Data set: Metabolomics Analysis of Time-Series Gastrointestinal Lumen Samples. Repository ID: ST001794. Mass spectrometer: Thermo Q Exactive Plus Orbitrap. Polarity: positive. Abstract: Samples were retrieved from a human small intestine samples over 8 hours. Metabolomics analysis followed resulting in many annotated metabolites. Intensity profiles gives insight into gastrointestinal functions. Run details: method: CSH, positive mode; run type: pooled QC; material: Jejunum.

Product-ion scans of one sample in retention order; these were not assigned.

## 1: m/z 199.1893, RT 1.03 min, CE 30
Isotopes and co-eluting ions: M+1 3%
74.0966	7
199.1895	999

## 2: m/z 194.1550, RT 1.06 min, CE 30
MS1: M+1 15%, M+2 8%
98.0603	7
135.0448	54
194.1547	999

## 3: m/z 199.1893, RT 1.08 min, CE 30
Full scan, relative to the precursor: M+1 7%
74.0964	11
100.0762	7
199.1895	999

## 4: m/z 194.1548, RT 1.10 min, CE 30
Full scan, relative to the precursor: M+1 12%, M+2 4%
135.0446	60
194.1547	999

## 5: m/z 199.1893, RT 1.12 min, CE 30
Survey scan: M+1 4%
74.0965	10
83.0854	7
197.0111	11
199.1894	999

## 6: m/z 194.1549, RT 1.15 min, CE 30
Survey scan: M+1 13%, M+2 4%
98.0602	10
135.0445	59
194.1547	999

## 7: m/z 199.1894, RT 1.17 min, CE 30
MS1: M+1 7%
74.0967	13
196.9313	7
199.1895	999

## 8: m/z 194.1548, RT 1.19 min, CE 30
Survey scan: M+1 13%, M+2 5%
98.0604	10
135.0446	64
194.1547	999

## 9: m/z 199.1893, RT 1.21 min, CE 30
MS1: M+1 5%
74.0966	10
199.1895	999

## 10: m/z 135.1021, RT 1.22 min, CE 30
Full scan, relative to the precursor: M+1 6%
91.1009	999

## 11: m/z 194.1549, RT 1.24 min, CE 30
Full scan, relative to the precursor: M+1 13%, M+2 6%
98.0602	10
135.0447	55
194.1548	999

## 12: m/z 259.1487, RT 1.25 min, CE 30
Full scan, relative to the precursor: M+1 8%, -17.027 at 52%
199.1573	999
207.1555	715

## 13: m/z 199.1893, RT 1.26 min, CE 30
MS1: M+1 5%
74.0966	9
83.0856	7
100.0760	7
199.1894	999

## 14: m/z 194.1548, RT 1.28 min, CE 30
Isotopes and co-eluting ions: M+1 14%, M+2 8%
98.0604	10
135.0445	57
194.1546	999

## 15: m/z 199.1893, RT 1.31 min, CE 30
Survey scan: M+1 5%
74.0966	10
199.1894	999

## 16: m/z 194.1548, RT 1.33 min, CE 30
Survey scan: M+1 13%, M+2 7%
98.0603	8
135.0445	49
194.1547	999

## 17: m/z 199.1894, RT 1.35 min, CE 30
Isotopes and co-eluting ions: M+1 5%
74.0966	9
197.1145	11
199.1895	999

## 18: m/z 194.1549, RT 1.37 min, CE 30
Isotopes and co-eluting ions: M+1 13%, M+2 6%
98.0603	10
135.0446	58
194.1547	999

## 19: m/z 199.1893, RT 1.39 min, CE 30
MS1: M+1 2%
74.0967	13
199.1895	999

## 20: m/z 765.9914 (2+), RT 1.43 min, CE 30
86.0968	125
104.1074	999
146.9823	132
313.2764	82
459.2501	823
460.2566	62
518.3240	827
519.3265	94
1013.6577	90

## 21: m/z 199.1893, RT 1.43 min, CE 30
74.0966	11
199.1895	999

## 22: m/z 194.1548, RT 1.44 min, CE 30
98.0604	5
135.0445	56
194.1547	999

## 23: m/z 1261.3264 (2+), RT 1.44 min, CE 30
86.0967	122
104.1074	999
105.1109	36
146.9822	99
313.2743	53
459.2499	761
460.2532	122
518.3237	649
519.3273	136
1013.6587	281
1014.6633	145
1508.9918	36
1509.9843	27

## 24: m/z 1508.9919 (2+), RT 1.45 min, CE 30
86.0966	109
104.1074	999
112.6237	22
146.9821	74
313.2751	54
459.2499	809
510.3556	42
518.3239	786
599.4436	26
1013.6585	658
1508.9930	166

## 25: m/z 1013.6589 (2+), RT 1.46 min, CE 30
86.0967	128
104.1074	999
146.9823	109
313.2749	69
459.2499	854
518.3239	932
1013.6595	293

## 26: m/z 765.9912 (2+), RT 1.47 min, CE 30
86.0968	110
104.1073	999
146.9823	139
313.2756	73
459.2497	840
460.2535	78
518.3234	832
519.3257	105
1013.6596	98

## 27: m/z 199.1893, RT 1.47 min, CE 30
74.0966	9
199.1895	999

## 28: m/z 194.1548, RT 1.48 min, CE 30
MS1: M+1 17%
98.0603	8
135.0444	55
194.1546	999

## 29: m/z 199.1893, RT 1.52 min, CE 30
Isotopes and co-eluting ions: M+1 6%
74.0965	8
199.1894	999

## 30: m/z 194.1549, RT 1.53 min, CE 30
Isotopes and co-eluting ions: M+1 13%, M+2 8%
98.0604	9
135.0446	55
194.1547	999
